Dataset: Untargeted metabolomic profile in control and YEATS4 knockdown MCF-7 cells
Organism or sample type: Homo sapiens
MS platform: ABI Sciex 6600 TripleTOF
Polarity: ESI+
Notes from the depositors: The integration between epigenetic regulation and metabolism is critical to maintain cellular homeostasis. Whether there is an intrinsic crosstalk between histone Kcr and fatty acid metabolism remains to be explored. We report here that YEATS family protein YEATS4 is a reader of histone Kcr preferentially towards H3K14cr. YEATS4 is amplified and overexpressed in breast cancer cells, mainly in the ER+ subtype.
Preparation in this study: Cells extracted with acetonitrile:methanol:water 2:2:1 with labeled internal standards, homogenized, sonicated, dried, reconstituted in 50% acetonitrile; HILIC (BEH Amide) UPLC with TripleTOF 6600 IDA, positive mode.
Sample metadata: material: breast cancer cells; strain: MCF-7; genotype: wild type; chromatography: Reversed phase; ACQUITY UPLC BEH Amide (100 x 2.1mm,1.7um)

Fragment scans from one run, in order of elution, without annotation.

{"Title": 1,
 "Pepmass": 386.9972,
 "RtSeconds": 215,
 "msms": [[47.0058, 33], [52.9249, 33], [72.9891, 33], [81.0741, 67], [86.1039, 33], [91.0569, 33], [95.9446, 33], [98.9774, 33], [113.1297, 33], [122.9049, 33], [131.0870, 33], [136.0733, 33], [137.0686, 33], [158.1083, 33], [161.1356, 33], [197.2100, 33], [227.1806, 67], [278.9582, 100]]}

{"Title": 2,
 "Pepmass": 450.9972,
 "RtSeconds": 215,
 "msms": [[95.9157, 50], [128.0588, 50], [226.9434, 50], [232.7922, 50], [257.7745, 50], [311.3178, 100], [318.8590, 50], [326.7850, 50], [328.3926, 50], [331.0287, 100], [370.1506, 50], [387.1208, 50], [388.9174, 50], [390.9294, 50], [394.3379, 50], [413.4835, 50], [414.9880, 50], [424.0291, 50]]}

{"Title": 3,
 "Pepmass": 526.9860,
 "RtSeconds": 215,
 "msms": [[71.0700, 50], [82.0718, 50], [104.9757, 50], [149.0116, 50], [175.8669, 50], [283.0337, 50], [291.8854, 50], [330.3770, 50], [340.3081, 50], [341.3122, 50], [342.3203, 50], [347.8733, 50], [348.9724, 50], [363.4219, 50], [383.2043, 50], [394.9381, 50], [406.9312, 50], [466.9717, 100]]}

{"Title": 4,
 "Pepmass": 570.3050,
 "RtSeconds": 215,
 "msms": [[69.8890, 11], [81.0691, 11], [88.0448, 11], [94.0298, 11], [121.1073, 11], [123.0825, 11], [126.0643, 11], [130.0881, 11], [131.0886, 11], [133.1060, 23], [155.0887, 11], [159.1243, 11], [173.0306, 11], [225.1348, 23], [243.1414, 23], [311.2534, 23], [342.2189, 100], [385.2869, 94]]}

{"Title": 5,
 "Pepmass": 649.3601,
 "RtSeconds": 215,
 "msms": [[150.9893, 20], [158.0624, 20], [162.8815, 20], [176.7850, 20], [201.7754, 20], [257.0575, 20], [258.8678, 20], [261.0249, 20], [262.0522, 20], [263.7932, 20], [291.0600, 20], [292.1543, 20], [297.1528, 20], [321.9784, 20], [385.2786, 60], [389.3194, 100], [559.9768, 40], [589.0347, 40]]}

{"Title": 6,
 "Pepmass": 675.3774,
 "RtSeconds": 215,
 "msms": [[179.2319, 50], [182.1847, 50], [185.7818, 50], [186.2073, 50], [191.1296, 50], [192.9642, 50], [200.8840, 50], [202.2328, 50], [202.9649, 50], [221.2360, 50], [229.8021, 50], [238.7935, 50], [244.2054, 50], [410.6535, 100], [415.3402, 100], [495.2294, 100], [615.0436, 100], [661.5488, 100]]}

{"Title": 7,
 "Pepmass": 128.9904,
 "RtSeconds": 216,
 "msms": [[40.0366, 12], [42.0369, 12], [45.9433, 12], [46.9673, 12], [47.9149, 12], [49.9637, 12], [52.0239, 12], [54.0349, 12], [55.0082, 14], [56.0492, 27], [56.9672, 55], [70.0489, 14], [81.0501, 27], [82.0553, 55], [83.0641, 14], [84.0842, 100], [112.0144, 14], [122.8348, 14]]}

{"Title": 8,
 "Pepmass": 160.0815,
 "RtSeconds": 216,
 "msms": [[43.0175, 25], [44.0495, 25], [56.0544, 25], [58.9961, 25], [59.9270, 25], [60.9946, 25], [68.0497, 50], [86.0088, 50], [102.0915, 50], [105.0722, 100], [114.0374, 75], [115.0572, 100], [117.0602, 100], [130.0673, 50], [132.0914, 50], [133.0575, 50], [142.0676, 50], [160.0813, 75]]}

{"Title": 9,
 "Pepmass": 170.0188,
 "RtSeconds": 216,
 "msms": [[42.0360, 2], [55.0562, 5], [56.9661, 100], [68.0509, 5], [70.0666, 4], [83.0628, 3], [100.9926, 5], [110.9801, 2], [111.0912, 3], [124.0919, 8], [128.9925, 2]]}

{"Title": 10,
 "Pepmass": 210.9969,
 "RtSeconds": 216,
 "msms": [[56.9672, 100], [60.0587, 1], [66.9850, 2], [70.0654, 1], [100.9926, 71], [110.9786, 2], [128.9893, 24]]}

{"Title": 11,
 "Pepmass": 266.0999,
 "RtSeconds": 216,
 "msms": [[44.9391, 3], [49.0471, 3], [52.0250, 3], [70.0172, 3], [71.0168, 9], [73.0288, 3], [78.0818, 3], [78.9884, 3], [82.0285, 6], [83.0308, 3], [114.0659, 6], [136.0636, 100], [137.0670, 9], [148.0661, 16], [150.0651, 9], [177.0692, 6], [179.0777, 6], [266.0968, 6]]}

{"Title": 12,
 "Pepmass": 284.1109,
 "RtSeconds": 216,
 "msms": [[45.0325, 3], [59.0620, 2], [71.0179, 5], [80.0436, 2], [84.0481, 2], [85.0496, 2], [94.0421, 2], [98.9914, 2], [101.0208, 3], [104.0433, 2], [119.0407, 3], [136.0636, 100], [137.0703, 9], [150.9807, 3], [178.0786, 3], [258.2645, 3], [266.1060, 3], [276.8240, 3]]}

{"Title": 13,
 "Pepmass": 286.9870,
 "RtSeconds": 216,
 "msms": [[56.9640, 27], [72.0819, 14], [85.1079, 14], [98.9844, 14], [129.0244, 14], [136.0685, 68], [137.0753, 27], [152.0671, 27], [154.9365, 98], [162.0772, 14], [167.0711, 14], [172.9530, 27], [175.9415, 14], [177.8593, 14], [193.1010, 14], [196.9477, 27], [198.9705, 41], [214.9600, 100]]}

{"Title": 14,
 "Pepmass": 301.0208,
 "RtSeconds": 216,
 "msms": [[40.9641, 20], [59.0609, 20], [84.0533, 20], [98.9802, 20], [127.1016, 20], [136.0603, 20], [150.9738, 60], [154.9400, 20], [156.9671, 20], [166.8024, 20], [168.9875, 40], [182.9957, 40], [193.0229, 20], [196.9279, 20], [198.9724, 20], [210.9812, 100], [228.9997, 20], [290.0300, 20]]}

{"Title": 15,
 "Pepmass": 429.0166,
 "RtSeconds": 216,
 "msms": [[67.9141, 11], [182.9862, 11], [184.9533, 11], [192.8179, 11], [195.0981, 11], [197.9785, 11], [238.9674, 11], [240.0788, 11], [246.8899, 11], [256.9788, 54], [266.9572, 43], [274.9845, 22], [278.9606, 99], [284.9711, 11], [316.9948, 22], [338.9899, 43], [347.0194, 100], [368.9917, 54]]}

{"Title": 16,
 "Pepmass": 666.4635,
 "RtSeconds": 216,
 "msms": [[86.0948, 5], [108.9523, 5], [125.0015, 5], [157.0939, 5], [160.1951, 5], [184.0771, 92], [198.2456, 5], [219.8148, 5], [278.9324, 5], [308.0731, 5], [338.9821, 11], [346.9854, 5], [364.9937, 5], [367.8991, 5], [389.3112, 11], [424.7444, 5], [474.4787, 5], [666.4596, 100]]}

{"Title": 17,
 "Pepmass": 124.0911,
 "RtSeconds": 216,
 "msms": [[41.9103, 3], [42.0351, 100], [43.0636, 3], [45.9652, 3], [46.9914, 3], [49.9786, 3], [56.0481, 3], [56.9121, 3], [66.0783, 3], [77.0396, 3], [78.0358, 6], [79.0372, 6], [80.0549, 3], [81.0564, 6], [83.0000, 13], [101.0137, 3], [107.0551, 3], [111.0082, 6]]}

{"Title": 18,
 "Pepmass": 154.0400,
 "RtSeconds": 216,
 "msms": [[40.0224, 43], [40.9874, 100], [42.0314, 50], [42.9733, 43], [81.0514, 50], [83.9914, 50], [85.0211, 50], [85.9462, 50], [95.0369, 100], [102.0645, 50], [108.0461, 50], [111.0616, 50], [112.0427, 50], [133.1645, 100], [137.0572, 50], [139.0137, 50], [143.1215, 50], [145.8378, 50]]}

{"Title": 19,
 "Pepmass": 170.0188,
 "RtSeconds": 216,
 "msms": [[42.0360, 2], [56.9651, 100], [66.9861, 2], [68.0532, 3], [70.0666, 4], [81.0451, 2], [83.0666, 2], [92.0493, 2], [97.0532, 2], [100.9911, 8], [110.0759, 2], [111.0986, 3], [124.0965, 2]]}

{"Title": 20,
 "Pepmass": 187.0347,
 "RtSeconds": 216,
 "msms": [[43.0203, 8], [46.0653, 8], [55.0583, 16], [56.0492, 8], [56.9672, 100], [67.0529, 8], [68.0509, 8], [70.0677, 8], [72.9447, 8], [81.0451, 16], [83.0666, 8], [86.9930, 8], [88.0250, 8], [100.9954, 16], [104.0419, 8], [104.9080, 8], [124.0934, 8], [160.0582, 8]]}

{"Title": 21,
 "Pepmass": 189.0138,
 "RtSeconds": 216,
 "msms": [[54.9853, 7], [56.0418, 2], [56.9651, 12], [66.9505, 2], [71.9555, 7], [73.0840, 2], [81.9878, 2], [84.0842, 5], [86.0114, 2], [89.0923, 2], [98.0958, 2], [98.9774, 100], [101.0024, 2], [104.9124, 2], [106.9693, 2], [110.9771, 5], [114.0990, 2], [128.9893, 2]]}

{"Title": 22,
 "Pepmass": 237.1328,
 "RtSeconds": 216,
 "msms": [[44.0514, 25], [57.0712, 12], [83.0218, 6], [86.0948, 19], [94.8890, 6], [103.0537, 6], [107.0463, 6], [108.0490, 12], [111.0142, 6], [120.0872, 89], [123.0031, 6], [124.0621, 6], [125.0754, 100], [126.0439, 6], [137.0325, 12], [142.9770, 6], [157.0851, 12], [166.0952, 12]]}

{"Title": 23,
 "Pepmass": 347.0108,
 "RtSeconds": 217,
 "msms": [[46.0682, 10], [81.0678, 5], [98.9886, 5], [112.9266, 10], [123.0748, 5], [125.0628, 5], [140.9208, 10], [143.1165, 10], [156.9565, 10], [184.9476, 100], [202.9650, 15], [210.9710, 10], [211.9561, 10], [220.9602, 10], [238.9609, 54], [256.9765, 87], [265.9776, 10], [274.9915, 15]]}

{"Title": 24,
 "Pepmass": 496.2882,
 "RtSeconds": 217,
 "msms": [[57.0330, 2], [61.9842, 2], [67.0563, 2], [69.0691, 2], [81.0729, 2], [83.0871, 6], [86.0987, 2], [95.0876, 4], [97.1072, 4], [104.1049, 2], [106.0541, 4], [107.0900, 2], [121.1073, 4], [135.1226, 4], [149.1352, 4], [184.9476, 6], [219.2151, 4], [311.2708, 100]]}

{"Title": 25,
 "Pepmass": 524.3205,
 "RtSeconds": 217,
 "msms": [[69.0702, 2], [81.0792, 2], [83.0884, 2], [88.0422, 3], [95.0876, 4], [97.1044, 3], [106.0526, 3], [109.1078, 2], [111.1178, 3], [135.1226, 2], [149.1386, 2], [155.0188, 3], [163.1597, 2], [173.0344, 2], [265.2630, 6], [311.2659, 8], [339.3082, 100], [352.2962, 4]]}

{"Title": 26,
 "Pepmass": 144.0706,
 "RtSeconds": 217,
 "msms": [[42.0332, 6], [43.0175, 22], [46.0319, 5], [56.0502, 100], [57.0393, 17], [58.0660, 11], [58.9853, 6], [63.0141, 6], [70.0689, 22], [74.0616, 11], [84.0506, 6], [85.0327, 11], [98.0637, 22], [102.0574, 6], [102.9723, 11], [113.9443, 6], [140.0230, 6], [144.0713, 6]]}

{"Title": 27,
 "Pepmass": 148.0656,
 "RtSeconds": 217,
 "msms": [[42.0350, 16], [43.0184, 8], [44.0523, 16], [56.0512, 16], [57.0361, 8], [58.9950, 100], [59.9814, 8], [60.9935, 33], [65.0393, 8], [73.9878, 8], [76.0290, 8], [84.0519, 8], [85.0120, 33], [86.9969, 8], [88.0447, 16], [92.0533, 8], [94.9259, 8], [102.0190, 24]]}

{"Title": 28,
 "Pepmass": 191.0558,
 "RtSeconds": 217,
 "msms": [[44.0495, 5], [58.9961, 18], [60.0293, 2], [61.0121, 7], [76.0241, 7], [86.9943, 2], [88.0223, 100], [100.0766, 2], [103.9286, 2], [116.0240, 2], [118.0705, 4], [128.0540, 2], [132.0784, 2], [145.0733, 2], [146.0873, 2], [148.1242, 4], [153.1677, 2], [154.0787, 2]]}

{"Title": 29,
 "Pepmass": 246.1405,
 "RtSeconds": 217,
 "msms": [[57.0712, 2], [59.0630, 3], [60.0815, 6], [85.0301, 100], [118.0689, 1], [130.0688, 2], [144.0831, 2], [146.0652, 7], [170.0652, 4], [188.0760, 4]]}

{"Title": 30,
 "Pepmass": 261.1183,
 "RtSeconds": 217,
 "msms": [[44.0514, 35], [55.0812, 5], [60.0467, 5], [70.0254, 5], [84.0442, 16], [85.0301, 100], [86.0609, 42], [88.0421, 21], [98.9802, 11], [99.9810, 11], [102.0574, 65], [112.0218, 16], [115.0526, 11], [144.0814, 16], [146.0669, 21], [148.0678, 21], [170.0671, 11], [188.0740, 16]]}

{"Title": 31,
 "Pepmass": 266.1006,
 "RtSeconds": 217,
 "msms": [[44.9740, 4], [57.0160, 4], [59.0490, 13], [71.0155, 8], [73.0275, 8], [100.9431, 4], [101.0645, 4], [106.9067, 4], [119.0376, 8], [136.0651, 100], [137.0703, 17], [148.0678, 54], [150.0599, 21], [153.0043, 8], [176.0663, 8], [178.0767, 8], [179.0833, 13], [218.0949, 8]]}

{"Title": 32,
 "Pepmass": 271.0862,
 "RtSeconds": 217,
 "msms": [[56.9661, 9], [100.9925, 20], [122.0634, 3], [124.0793, 3], [128.9876, 42], [134.0627, 35], [140.0729, 4], [149.0785, 13], [150.0599, 20], [152.0739, 100], [163.0896, 4], [166.0789, 7], [175.0924, 8], [176.0999, 25], [219.0819, 23], [220.0961, 6], [227.0938, 4], [237.1004, 3]]}

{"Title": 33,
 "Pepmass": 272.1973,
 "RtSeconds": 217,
 "msms": [[60.0805, 6], [75.0287, 3], [83.0871, 7], [85.0301, 100], [100.9911, 2], [111.0837, 3], [123.0747, 2], [128.9876, 6], [134.0644, 2], [135.0686, 3], [150.0582, 2], [152.0757, 10], [153.0773, 11], [176.0961, 3], [177.1028, 4], [213.1176, 5], [220.0898, 6], [272.1996, 5]]}

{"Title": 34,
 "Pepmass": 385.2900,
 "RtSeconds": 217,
 "msms": [[44.0616, 33], [69.9396, 33], [83.0871, 33], [85.0314, 100], [104.0662, 33], [105.0736, 67], [113.9593, 33], [141.8917, 33], [144.0932, 33], [147.8883, 33], [153.0686, 67], [177.1121, 67], [192.9037, 33], [210.0309, 33], [213.1217, 33], [220.0794, 33], [220.8160, 33], [236.9468, 67]]}

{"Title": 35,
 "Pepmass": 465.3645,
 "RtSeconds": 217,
 "msms": [[56.9948, 6], [68.0242, 6], [68.9814, 6], [79.0596, 6], [86.1000, 6], [98.0442, 6], [102.9495, 6], [106.8617, 6], [132.9909, 6], [134.1490, 6], [153.1416, 6], [167.8148, 6], [172.1038, 6], [184.0770, 100], [206.1588, 6], [218.9155, 6], [220.9371, 6], [347.0088, 11]]}

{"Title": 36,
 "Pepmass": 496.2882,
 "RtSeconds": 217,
 "msms": [[69.0725, 3], [95.0889, 3], [111.1208, 3], [121.1042, 3], [123.1137, 3], [135.1258, 3], [136.9271, 1], [137.1147, 1], [141.1260, 3], [143.9785, 1], [147.9686, 1], [149.1402, 1], [153.1312, 1], [184.0866, 3], [216.8928, 3], [237.2281, 4], [311.2657, 100], [324.2595, 3]]}

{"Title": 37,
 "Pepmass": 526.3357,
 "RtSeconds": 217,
 "msms": [[48.9979, 3], [60.0434, 3], [70.0301, 3], [81.0729, 3], [88.0395, 18], [106.0555, 18], [109.1034, 3], [127.1459, 3], [139.9215, 3], [155.0134, 11], [173.0269, 8], [242.0535, 5], [267.2763, 8], [311.2657, 35], [339.3081, 5], [341.3147, 100], [354.3090, 8], [421.2872, 14]]}

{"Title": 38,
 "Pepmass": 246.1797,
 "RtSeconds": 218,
 "msms": [[60.0815, 3], [85.0314, 100], [144.1067, 1]]}

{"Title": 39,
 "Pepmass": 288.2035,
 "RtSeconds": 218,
 "msms": [[40.9236, 6], [46.0634, 6], [50.0372, 6], [56.9640, 11], [69.0690, 11], [70.0665, 11], [72.0807, 6], [85.0288, 6], [86.0974, 100], [88.0804, 6], [88.9543, 6], [89.9552, 6], [100.9883, 17], [116.0724, 28], [120.0810, 11], [128.9876, 31], [184.9513, 11], [225.1200, 11]]}

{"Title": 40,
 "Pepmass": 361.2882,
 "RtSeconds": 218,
 "msms": [[41.0387, 33], [55.0561, 67], [57.0319, 33], [67.0551, 100], [70.0418, 33], [81.0754, 33], [85.0871, 33], [93.0715, 67], [95.0848, 33], [105.0750, 67], [106.9620, 67], [107.0899, 67], [119.0851, 100], [121.1042, 33], [210.9934, 67], [221.2736, 67], [228.9932, 100], [301.1025, 67]]}

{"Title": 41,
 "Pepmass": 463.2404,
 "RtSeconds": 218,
 "msms": [[59.0641, 33], [68.9593, 33], [86.0987, 100], [154.9854, 33], [159.0799, 67], [177.0766, 33], [184.0808, 33], [185.1310, 67], [186.0213, 33], [217.1433, 33], [220.1315, 33], [251.1924, 33], [261.1248, 33], [287.1578, 67], [325.0040, 67], [341.0370, 67], [342.0343, 100], [372.9733, 67]]}

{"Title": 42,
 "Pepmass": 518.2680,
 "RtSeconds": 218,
 "msms": [[69.0702, 25], [78.0407, 25], [86.0987, 25], [88.0632, 25], [100.0400, 25], [112.0352, 25], [133.0817, 25], [157.1837, 25], [159.0746, 50], [183.9550, 25], [184.0808, 25], [187.0155, 25], [203.0410, 25], [208.0032, 100], [214.0398, 25], [231.2381, 25], [250.1844, 25], [311.2632, 50]]}

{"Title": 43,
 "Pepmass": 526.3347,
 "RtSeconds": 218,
 "msms": [[60.0489, 6], [69.0714, 6], [85.1027, 6], [88.0382, 23], [106.0511, 21], [128.9637, 3], [134.9233, 6], [146.0686, 3], [155.0117, 18], [173.0176, 3], [267.2763, 19], [313.6580, 6], [339.3081, 9], [340.3106, 6], [341.3199, 100], [354.3090, 9], [421.2757, 16], [508.3187, 6]]}

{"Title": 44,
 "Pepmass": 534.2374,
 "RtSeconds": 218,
 "msms": [[88.0434, 40], [106.0482, 20], [107.1132, 20], [110.8542, 20], [145.0547, 20], [147.1032, 20], [166.0408, 20], [192.9642, 20], [205.0847, 20], [223.9702, 20], [331.2332, 20], [341.3121, 80], [354.3063, 20], [421.2785, 40], [429.1960, 100], [429.9096, 20], [447.2053, 60], [449.6605, 20]]}

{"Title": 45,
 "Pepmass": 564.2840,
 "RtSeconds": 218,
 "msms": [[44.9787, 15], [70.0971, 15], [86.1000, 15], [99.0683, 15], [133.0914, 45], [188.1357, 15], [220.1023, 15], [228.2006, 15], [242.8412, 15], [293.7346, 15], [321.0409, 15], [333.9012, 15], [351.4340, 15], [429.1872, 30], [459.2324, 45], [459.9886, 30], [477.2560, 30], [534.2722, 100]]}

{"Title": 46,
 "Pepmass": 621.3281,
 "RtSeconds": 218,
 "msms": [[74.0664, 16], [74.9508, 16], [130.9471, 16], [133.0947, 16], [155.0152, 16], [185.0546, 16], [203.1812, 16], [261.0475, 16], [269.2352, 32], [280.7802, 16], [283.0384, 64], [288.2543, 16], [307.1560, 16], [311.2781, 16], [312.0870, 16], [339.3210, 32], [361.2870, 100], [621.3226, 64]]}

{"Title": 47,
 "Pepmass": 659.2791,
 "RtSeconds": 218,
 "msms": [[163.1362, 33], [186.7773, 33], [256.3235, 33], [287.2054, 33], [316.0795, 33], [332.9517, 33], [342.0473, 33], [351.7133, 33], [361.2790, 67], [366.9615, 33], [377.0201, 33], [479.2199, 100], [486.7281, 33], [497.3802, 33], [503.8325, 33], [563.0239, 33], [586.7243, 33], [621.3471, 67]]}

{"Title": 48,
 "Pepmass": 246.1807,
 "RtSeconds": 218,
 "msms": [[57.0712, 1], [60.0827, 3], [85.0314, 100], [144.1068, 1]]}

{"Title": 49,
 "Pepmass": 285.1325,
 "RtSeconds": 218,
 "msms": [[57.0712, 1], [60.0816, 3], [85.0314, 100], [136.0668, 1], [137.0703, 1], [144.1101, 1]]}

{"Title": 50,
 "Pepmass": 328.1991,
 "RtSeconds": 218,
 "msms": [[59.0479, 11], [60.0620, 11], [70.0301, 22], [72.0807, 22], [74.9326, 11], [86.0987, 11], [98.9886, 11], [111.9698, 11], [116.0740, 22], [154.9383, 22], [164.1107, 11], [169.1209, 11], [172.9475, 22], [184.1381, 22], [187.8140, 11], [198.9665, 43], [214.9600, 100], [286.9889, 22]]}

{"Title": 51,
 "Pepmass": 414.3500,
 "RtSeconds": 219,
 "msms": [[46.0663, 20], [81.0704, 20], [84.0842, 100], [97.1017, 20], [129.1058, 80], [130.0881, 80], [147.1186, 80], [168.0917, 20], [176.1018, 20], [201.1272, 20], [203.7646, 20], [204.1500, 40], [211.2079, 20], [214.1304, 20], [214.9579, 20], [238.0125, 20], [294.2794, 40], [324.0067, 40]]}

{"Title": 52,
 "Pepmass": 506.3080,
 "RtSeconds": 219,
 "msms": [[88.0435, 100], [103.9301, 50], [147.1203, 100], [152.8549, 50], [183.8541, 50], [243.1546, 50], [247.1638, 50], [265.2607, 50], [288.1304, 50], [296.0492, 50], [303.9748, 50], [362.4421, 50], [373.1255, 100], [374.0327, 50], [384.9561, 50], [399.0938, 50], [412.1901, 50], [416.0137, 100]]}

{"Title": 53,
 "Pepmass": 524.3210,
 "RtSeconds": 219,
 "msms": [[60.0456, 2], [83.0884, 2], [88.0422, 6], [89.0618, 2], [95.0889, 2], [97.1044, 2], [98.9858, 2], [106.0555, 5], [109.1049, 2], [155.0153, 10], [173.0362, 2], [247.2500, 2], [260.0609, 2], [265.2607, 5], [339.3004, 100], [352.2989, 6], [419.2735, 4]]}

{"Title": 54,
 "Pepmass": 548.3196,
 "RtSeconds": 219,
 "msms": [[87.0743, 11], [88.0408, 22], [121.1058, 22], [129.8975, 11], [147.0504, 11], [155.0205, 22], [155.8054, 11], [156.8175, 11], [157.1626, 11], [173.1453, 11], [175.9191, 11], [265.2676, 22], [305.8128, 22], [339.3004, 100], [363.3041, 44], [461.2798, 22], [518.2753, 22], [548.3154, 22]]}

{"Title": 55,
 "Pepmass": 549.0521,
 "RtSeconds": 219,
 "msms": [[104.0547, 25], [166.8786, 25], [185.0699, 25], [187.0098, 25], [199.1192, 25], [247.0733, 25], [266.0555, 25], [278.2264, 25], [320.7692, 25], [343.3821, 25], [352.2118, 25], [357.9132, 25], [368.9809, 25], [382.9926, 25], [389.8188, 25], [394.6730, 25], [429.0040, 75], [459.0128, 100]]}

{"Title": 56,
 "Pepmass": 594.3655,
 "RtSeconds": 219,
 "msms": [[110.8558, 25], [148.1158, 25], [160.8040, 25], [165.1403, 25], [178.0392, 25], [184.0733, 25], [195.2512, 25], [212.7753, 25], [270.1931, 25], [309.7775, 25], [317.8210, 25], [322.0138, 25], [338.3614, 25], [343.7234, 25], [381.2234, 25], [453.3398, 100], [475.0023, 50], [495.1326, 50]]}

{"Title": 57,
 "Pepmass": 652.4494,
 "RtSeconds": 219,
 "msms": [[80.0348, 25], [96.1278, 50], [184.0847, 75], [232.7923, 25], [233.7367, 25], [267.9570, 25], [317.7534, 25], [320.8472, 25], [349.9972, 25], [350.7153, 25], [352.0773, 25], [372.3305, 25], [379.4255, 25], [382.2586, 25], [442.0758, 25], [446.3737, 25], [509.4286, 50], [652.4534, 100]]}

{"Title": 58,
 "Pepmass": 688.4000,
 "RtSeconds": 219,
 "msms": [[86.0987, 25], [108.0301, 25], [184.0771, 25], [197.1272, 50], [205.8805, 25], [225.1496, 25], [237.7393, 25], [243.1436, 50], [248.1325, 25], [260.1742, 50], [267.2466, 25], [271.1411, 25], [281.1360, 25], [284.0608, 25], [287.1555, 50], [358.1925, 100], [429.2340, 100], [652.4390, 50]]}

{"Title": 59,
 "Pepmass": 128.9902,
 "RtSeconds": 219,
 "msms": [[40.0428, 17], [41.0405, 17], [41.9786, 17], [44.0533, 17], [46.9114, 17], [52.9607, 17], [54.0328, 20], [55.9293, 17], [56.0502, 40], [56.9693, 100], [58.0661, 20], [70.0701, 20], [71.0487, 20], [77.0100, 20], [82.0553, 100], [83.0692, 20], [84.0893, 40], [120.1442, 20]]}

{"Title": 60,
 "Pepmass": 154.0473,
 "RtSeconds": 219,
 "msms": [[70.0701, 2], [75.0275, 3], [91.0570, 47], [92.0642, 3], [94.0653, 2], [95.0615, 3], [102.0532, 3], [104.0505, 5], [117.0618, 10], [118.0690, 100], [119.0759, 88], [125.0125, 2], [137.0177, 2], [154.0457, 5]]}
